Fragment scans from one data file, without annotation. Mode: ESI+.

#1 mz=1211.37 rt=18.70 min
strong (>30%): 649.3488 672.2848 706.0321 772.2944 835.3566 869.4764 873.0946 973.0789 1021.8739 1030.2325 1075.5742 1093.4978 1098.3783 1111.0359 1120.1013 1121.7067 1166.5229 1175.9536 1188.4192 1192.4205 1193.3306 1197.8577
medium (5-30%): 832.3385 852.5369 928.9414 939.5831 975.5696 1049.2212

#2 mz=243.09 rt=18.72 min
strong (>30%): 225.2052
medium (5-30%): 197.1834 224.1656 226.1708 227.1398
weak (<5%): 129.1224 153.1756

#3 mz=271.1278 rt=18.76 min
strong (>30%): 182.1048 200.2491
medium (5-30%): 165.1905 225.2075 253.1736
weak (<5%): 207.2265 211.2586 227.2240

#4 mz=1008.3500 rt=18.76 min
strong (>30%): 325.1104 486.9449 988.3147 989.1959 990.3807 991.4851
medium (5-30%): 485.8972 592.3608 682.2188 685.4421 689.3153 748.8755 828.2607 841.5706 843.5845 844.6809 848.8206 867.3499 872.7219 889.1608 917.1444 925.4821 927.2742 945.5729 947.3309 963.5465 964.4979 971.2986

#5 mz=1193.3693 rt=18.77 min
strong (>30%): 689.2472 868.3591 1030.3326 1132.2323 1133.3007 1174.5164
medium (5-30%): 690.4774 850.3190 851.3064 867.3785 869.3129 970.2341 971.4829 1012.2024 1013.5942 1029.1348 1031.3021 1032.4806 1072.3652 1102.2030 1114.7151 1134.3170 1150.0721 1150.8721 1172.0272 1173.5638 1175.6426 1184.2145

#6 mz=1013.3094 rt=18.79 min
strong (>30%): 671.2494 689.2863 833.2587 851.3171 953.2805
medium (5-30%): 347.2774 509.2216 527.2467 629.2504 690.2227 791.3138 834.3658 852.3635 893.3195 954.3273 995.2556
weak (<5%): 365.1916 672.4011

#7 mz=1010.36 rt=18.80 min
strong (>30%): 325.1595 486.7852 758.3833 951.2229 990.2670 991.4602 992.4106 993.4707
medium (5-30%): 326.0890 342.2260 506.1693 671.2361 677.3268 687.3339 689.3262 693.8286 759.0629 766.9601 838.3307 848.8099 849.5831 891.0330 918.5574 926.6184 933.1371 964.8492 974.9900 980.5171

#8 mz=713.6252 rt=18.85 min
strong (>30%): 527.3566 694.2605 695.2358 696.4497
medium (5-30%): 484.3317 526.3573 534.2560 535.1558 550.2205 551.2592 552.2275 584.4198 592.1332 593.4266 597.2657 598.3850 602.6442 653.2198 654.2626 668.2878 669.4587 670.4103 676.4596 677.4708 682.2783 702.9052 703.7515 704.8879

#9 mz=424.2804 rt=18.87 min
strong (>30%): 180.0907 237.2303 265.2080 266.2991 365.1889 405.3121 406.2966 407.2901 414.4911
medium (5-30%): 181.1567 244.2142 245.1346 261.2104 262.1750 282.1785 310.2485 339.1879 362.1895 363.2052 366.2749 377.4132 378.3079 379.2004 381.2977 387.2206 388.2231 401.1729 402.3835

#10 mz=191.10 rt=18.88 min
strong (>30%): 127.1208 150.0258 172.1538 173.1366
medium (5-30%): 113.0804 122.9263 126.1329 134.1764 145.1374 147.1270 170.9323 174.1839
weak (<5%): 120.0452 147.9745 166.9960

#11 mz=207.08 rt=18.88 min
strong (>30%): 122.0972 189.0620
medium (5-30%): 105.0997 188.0245 190.0719

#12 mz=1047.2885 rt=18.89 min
strong (>30%): 801.4684 802.4978 1028.3446 1029.1710
medium (5-30%): 543.1986 569.4191 704.7932 707.8215 708.6792 815.6510 932.6013 933.4932 947.3265 971.9291 981.2977 987.1884 988.5956 1006.4427 1011.3300 1015.3586 1017.7504 1020.2742 1023.5950 1030.0795 1030.7051 1031.9502 1037.4213 1038.4585

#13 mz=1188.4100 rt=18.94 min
strong (>30%): 1125.1093 1153.6533 1170.6581 1186.7806
medium (5-30%): 669.3835 774.3721 790.4535 863.8715 953.2546 1026.2495 1027.6609 1040.5178 1050.4003 1074.6442 1097.6316 1107.7821 1114.0276 1118.6343 1126.9626 1141.7926 1145.5548 1157.8103 1159.6975 1161.0596 1161.9219 1163.3223 1168.8534 1169.6398

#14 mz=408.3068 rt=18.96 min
strong (>30%): 221.1525 250.1984 266.2114 362.3855 389.3640 390.2990
medium (5-30%): 180.1703 181.1182 220.2090 222.2451 229.1887 248.3015 249.1669 277.0890 278.2664 288.2401 294.2639 295.1844 324.2141 334.3050 347.3225 364.3778 372.2227 391.3754 399.4733 400.4103
weak (<5%): 246.1418 319.2498

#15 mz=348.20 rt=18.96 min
strong (>30%): 185.1905 232.2414 329.1667 330.1980
medium (5-30%): 175.2142 187.1099 201.1199 203.1835 214.9974 217.0717 227.2206 231.2943 239.1749 249.2440 257.1405 259.0749 287.2073 289.2469 301.2705 302.3137 303.1730 304.2063 311.2335 312.2615 313.2686 319.2838 331.2786 339.2727

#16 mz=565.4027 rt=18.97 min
strong (>30%): 546.3527 547.3333 555.5220
medium (5-30%): 223.2084 365.1904 381.9002 402.2638 403.3253 433.3823 434.2529 443.9707 445.1224 449.4006 450.1530 451.3375 471.7280 503.4651 504.4633 505.2987 519.4025 520.2766 521.2720 528.2481 529.2849 536.4345 542.2988 548.4169 556.3817

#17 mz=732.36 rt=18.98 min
strong (>30%): 527.4075 569.1953 671.4127 713.1573 714.3088 715.3822
medium (5-30%): 407.1197 408.2117 509.2502 519.4526 561.7445 570.1755 571.3056 585.7130 587.3210 612.3387 613.2021 620.6146 635.2990 658.4477 670.5302 672.3892 673.4719 687.4254 688.2735 689.3004 696.9265 711.6932

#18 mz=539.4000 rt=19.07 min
strong (>30%): 481.4393 520.2928 521.2470 522.2961 529.4726
medium (5-30%): 197.2387 359.3014 376.2104 377.1815 391.2619 392.1859 408.1454 419.3744 423.1789 424.2409 425.2985 426.2633 439.3379 465.3218 471.1082 472.0218 478.2646 494.3798 495.2716 496.4753 502.2952 503.1647 530.4344

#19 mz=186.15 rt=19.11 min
strong (>30%): 167.1337 168.1414 169.0931
medium (5-30%): 105.1405 122.1158 138.1679 139.1729 140.1627 142.1405 143.1477 150.0740 155.0938 176.8459
weak (<5%): 126.9595 176.1205

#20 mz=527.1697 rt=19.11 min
strong (>30%): 347.2246 348.1977 365.2128 366.2002 468.3085 510.2255
medium (5-30%): 349.1982 367.2534 408.2349 467.2468 469.2450 511.2757
weak (<5%): 185.1553 203.1548 305.1939 306.1308

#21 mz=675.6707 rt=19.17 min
strong (>30%): 656.2939 657.3594
medium (5-30%): 331.0818 332.2260 467.2196 491.2953 494.1304 509.2886 512.2749 513.2512 527.3214 528.3310 541.3375 545.2194 546.3832 555.2008 559.4242 612.4132 614.4096 630.3585 631.3654 638.2974 639.2726 646.3859 658.3917 659.6569 665.2408 666.2748

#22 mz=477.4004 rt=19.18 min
strong (>30%): 305.1363 387.1547 458.2932 459.3127 460.2616
medium (5-30%): 263.2598 278.1612 298.2190 314.2479 315.2735 316.2770 329.2157 347.2447 357.1783 362.4247 363.2200 364.2097 365.2838 388.2260 405.2874 416.3179 417.3369 418.2787 432.3075 433.3904 434.2994 441.2920 467.5394

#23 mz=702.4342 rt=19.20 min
strong (>30%): 683.2733 684.3661 685.3686 692.3969
medium (5-30%): 359.1967 360.2612 365.2595 527.3025 531.4336 539.4536 540.2474 570.2096 571.7372 583.3854 586.4419 587.4807 637.1397 641.2490 642.3889 656.8545 657.7092 658.3899 659.3645 665.4067 679.4370 686.2853 691.7567 693.3577

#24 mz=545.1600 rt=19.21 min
strong (>30%): 365.1396 526.2794 527.2755
medium (5-30%): 364.1596 366.3519 382.2508 413.4169 415.3697 421.1553 424.0951 431.4940 439.3112 500.2769 508.2476 509.2810 528.2934 534.9644 535.9258 536.9055
weak (<5%): 379.0790 414.2559 425.1333 457.3723 464.1460 498.2047 499.2040 501.3363 532.0571

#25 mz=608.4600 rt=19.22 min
strong (>30%): 589.3652 590.3581 591.3354 599.0671
medium (5-30%): 265.0620 266.2291 310.3162 428.1849 429.2191 436.1963 436.8403 445.3835 447.3731 476.3256 486.9082 488.2573 512.5043 517.2115 547.3359 563.3455 564.2509 565.1842 571.2648 572.3634 581.4672 586.2114 592.5961 599.8362

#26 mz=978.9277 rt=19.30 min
strong (>30%): 833.3879 959.5544 961.4709
medium (5-30%): 509.4067 637.3036 671.1476 689.2243 812.8531 815.2698 816.3925 834.4144 848.3038 861.2566 862.5492 865.4396 883.7253 896.4816 913.2273 917.0897 933.3402 936.3909 941.4572 942.3497 949.0763 958.9198 960.6157 962.3337 963.2800

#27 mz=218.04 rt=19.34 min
strong (>30%): 200.1116
medium (5-30%): 129.0882 144.1802 154.0992 157.1068 158.1073 171.1364 172.1780 173.1797 175.2251 182.1333 199.1040 201.1540
weak (<5%): 155.2013 174.2203

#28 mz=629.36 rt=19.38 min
strong (>30%): 610.3197 611.3732 619.2364
medium (5-30%): 449.2778 466.3553 467.3415 482.2961 495.4219 497.4036 499.2177 508.2486 509.2821 511.2409 513.2200 514.3109 515.2744 538.1764 547.3887 568.5124 569.3488 570.2438 571.1817 584.2251 585.3269 592.2658 612.4218 619.9990 620.6526

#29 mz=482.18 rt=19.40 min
strong (>30%): 319.2903 463.2884 464.2731 472.9862
medium (5-30%): 301.3146 302.1927 320.2922 334.2135 350.2269 351.3342 365.2932 367.4325 368.2671 369.1828 391.4133 407.2656 419.3242 421.2797 422.2982 423.2760 435.2774 436.3184 437.3172 438.3649 445.3124 451.3962 465.3175 472.1865

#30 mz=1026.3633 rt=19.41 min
strong (>30%): 969.3145 1009.3959
medium (5-30%): 603.3786 687.3174 705.3259 752.9161 802.4525 804.2667 805.2362 847.9835 849.1886 864.5330 867.3541 875.6270 895.9194 907.7576 928.6560 929.5060 935.0123 935.9073 945.0886 963.1062 965.5514 983.2244 1007.6255 1010.5007 1011.4790 1012.9819

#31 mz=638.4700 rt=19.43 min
strong (>30%): 527.3080 619.2533 620.2968 621.2979 628.5793
medium (5-30%): 311.3094 365.1833 414.3592 456.4887 475.2086 491.4396 508.2841 509.3637 517.0041 518.1855 522.5967 523.4166 528.4563 547.5190 548.3947 557.5887 576.3558 577.2115 593.4211 601.2168 602.4698 625.4097 629.7363

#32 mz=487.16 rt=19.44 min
strong (>30%): 468.2254 469.2795 477.1254
medium (5-30%): 180.0526 261.2612 307.2194 324.2809 337.2075 340.2346 355.2086 356.2064 366.2513 367.1363 372.2679 373.2858 398.2535 415.4577 424.3160 427.0668 441.3512 442.3311 443.4023 450.3870 451.2392 457.1916 470.2574 477.8137 478.5256

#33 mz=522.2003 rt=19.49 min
strong (>30%): 180.2189 181.2077
medium (5-30%): 162.2036 182.1599 344.2393 353.0963 353.9416 390.2659 434.2864 443.4324 487.5079 505.2615 506.2581 507.4381 514.1039 515.2473
weak (<5%): 272.1583 479.4276 512.3047

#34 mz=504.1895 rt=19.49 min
strong (>30%): 180.1805 342.1594 486.2109
medium (5-30%): 162.0981 306.1721 324.1224 444.2826 459.2796 468.3489 485.2530 487.4063 494.0506 495.1649
weak (<5%): 372.1873 373.2233 375.2546 443.2685 460.2852 467.1409

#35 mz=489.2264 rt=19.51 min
strong (>30%): 413.2874 470.2371 471.2352 479.3809
medium (5-30%): 272.2823 276.1644 300.2263 326.2055 327.1930 341.2333 342.2407 357.2734 360.2823 373.2558 375.2687 398.3003 399.1855 426.1415 428.3515 430.4003 442.3534 443.2828 444.2773 445.4422 452.2890 453.2472 472.3164 480.4546

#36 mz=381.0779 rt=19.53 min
strong (>30%): 202.1768 203.2034 364.1738 365.2301 373.0948
medium (5-30%): 156.1090 250.1809 251.3185 263.1893 269.2574 270.1653 284.2536 294.2269 308.3056 311.3528 322.2831 323.3062 324.2946 336.2506 337.2772 338.3610 339.2482 340.1995 346.3267 366.3442 373.9606 374.9152 375.9728

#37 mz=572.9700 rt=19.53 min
strong (>30%): 554.3348 555.3687 563.0449
medium (5-30%): 230.1794 231.1929 346.2956 392.2818 400.7202 409.2339 410.2568 411.3293 441.2828 452.0558 455.4101 457.1292 459.2942 481.7292 491.0765 497.2833 512.1520 512.9882 514.7836 528.1965 529.2578 536.3890 537.3731 556.2626 563.9692

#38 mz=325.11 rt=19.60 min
strong (>30%): 306.1757 307.1651
medium (5-30%): 163.1349 180.2087 211.1137 279.2654 280.2234 281.1937 288.1924 289.1479 308.2222
weak (<5%): 145.1913 272.2639

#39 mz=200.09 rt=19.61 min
strong (>30%): 109.1081 136.1259 154.1007 182.1067 183.2316
medium (5-30%): 74.0108 127.1029 147.0427 155.1656 156.1464 159.0764 165.1839 181.1419

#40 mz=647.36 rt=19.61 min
strong (>30%): 304.1052 527.3634 628.3605 629.3330
medium (5-30%): 319.2654 418.3947 466.9872 484.3463 485.2176 499.3674 500.3008 515.3264 518.2985 526.3167 531.3210 532.4731 533.3640 556.1169 557.2971 587.2969 601.6145 602.3555 603.2676 610.2607 611.3292 624.9885 630.3370 637.7981

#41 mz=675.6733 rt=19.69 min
strong (>30%): 335.0999 338.3777 515.4497 596.4613 658.3863 659.3987 660.4392 668.1478
medium (5-30%): 344.2414 425.3777 434.2980 506.3911 514.4258 516.4454 529.3689 530.3410 545.4028 546.4501 548.3859 563.2205 587.1996 588.1298 614.3278 617.3243 632.2810 633.2816 640.5448 647.2958

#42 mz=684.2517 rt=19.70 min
strong (>30%): 343.2261 353.2272 434.2329 515.1587 527.3032 667.4546 668.3220 669.3146 676.5359
medium (5-30%): 272.2648 344.1844 429.1385 430.1371 438.7227 457.2608 506.0349 507.1118 515.7911 525.3739 595.3124 596.4703 605.3824 624.7197 626.2461 642.3573 656.5746 666.6279 677.5969

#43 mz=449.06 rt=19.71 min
strong (>30%): 223.1326 381.2004 403.0501 430.2035 431.1971 439.1087 440.0269
medium (5-30%): 163.0742 283.2230 286.3073 301.2468 302.1700 318.2150 333.2318 334.1759 335.1379 347.3391 360.3029 365.2122 388.3724 402.4004 404.1732 405.2155 406.1719 412.1730 413.2630 425.7403 432.2005

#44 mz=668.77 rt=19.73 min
strong (>30%): 527.2157 649.3459 650.3943 651.4186
medium (5-30%): 325.1216 326.2159 343.2327 487.3542 488.3828 498.2473 505.4055 506.3498 507.3540 520.5687 528.2864 549.0258 552.4995 553.4010 607.2997 608.4766 623.2972 624.3821 625.3781 631.1843 632.2527 645.4792 658.6191 659.6226

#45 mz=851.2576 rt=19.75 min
strong (>30%): 527.2346 528.2592 672.2792 690.2696 792.3191 793.2821
medium (5-30%): 347.1601 348.2230 365.2066 468.2590 509.2143 510.2279 511.2602 529.2364 629.2566 630.3232 671.3173 673.3789 689.2174 691.2911 692.3974 732.2854 791.3649 794.3380 834.2770 835.3944 836.3691
weak (<5%): 674.3591

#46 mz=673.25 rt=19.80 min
strong (>30%): 330.2884 331.1937 510.3275 654.2440 655.3671 656.3718
medium (5-30%): 365.3248 492.9721 501.3420 502.2196 509.4671 511.3726 525.2822 526.3116 539.3536 552.1622 582.0201 619.2795 627.5441 628.6145 629.3175 630.3420 636.3732 637.3246 644.6534 657.4201 662.8122 664.2383

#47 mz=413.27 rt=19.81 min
strong (>30%): 301.2028 353.2592 394.2574 395.2079 396.2203 403.9865
medium (5-30%): 170.9766 233.0980 234.1857 281.1387 282.1661 283.2406 299.2156 300.2530 302.2327 322.3732 323.2110 330.2517 352.1232 354.3580 367.1647 368.2244 370.4503 375.9742 378.3311 397.1524 403.1836 404.8311

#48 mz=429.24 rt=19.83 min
strong (>30%): 410.2258 411.2350 419.1430 420.0757
medium (5-30%): 249.1014 266.3029 267.2512 283.2368 296.2025 297.2046 298.2217 301.2200 339.2159 340.1165 341.1085 345.3394 348.3230 354.2180 362.3719 368.0932 369.2411 383.1720 384.2487 385.2193 392.0673 393.2465 412.2323 420.8495

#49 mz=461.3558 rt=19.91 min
strong (>30%): 360.3389 416.0673 442.3019 443.3732 444.2889
medium (5-30%): 297.3672 299.2964 312.1871 314.2306 340.2812 341.3146 342.2358 345.1992 347.2775 348.8474 372.4254 388.3416 393.3722 400.2206 417.3331 418.2225 424.3645 425.2460 426.4544 445.2252 451.3334 452.4889 453.3849

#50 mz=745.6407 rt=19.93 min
strong (>30%): 527.2698 726.6000 727.5092 728.3669
medium (5-30%): 338.3364 403.0345 528.2490 543.3352 554.7863 566.2123 582.2831 583.2794 584.2914 624.1826 625.0154 631.4404 655.1240 671.4556 685.1897 686.5183 687.6614 696.1586 699.0635 700.3210 701.4286 702.3715 710.4358 729.3511

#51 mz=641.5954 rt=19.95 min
strong (>30%): 467.0810 596.3370 622.2482 623.3085 631.5833
medium (5-30%): 365.2315 468.3369 478.3773 479.3376 491.2526 494.2896 509.3914 512.3756 521.2878 525.2390 526.2424 527.3860 528.3146 552.2935 578.2939 580.1924 581.0950 597.3662 604.3722 605.2444 618.2072 624.1522 632.5811

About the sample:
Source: Bacillus
MS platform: LTQ FT
Study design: Bacterial colonies of many Bacillus and Pseudomonas strains were analysed by nanoDESI MS/MS to build a molecular network of their metabolites. The design compares strains across two genera without treatments.
Method: nanoDESI LTQ FT
Material: bacterial colony
Study: MS/MS networking guided analysis of molecule and gene cluster families - Figure 1
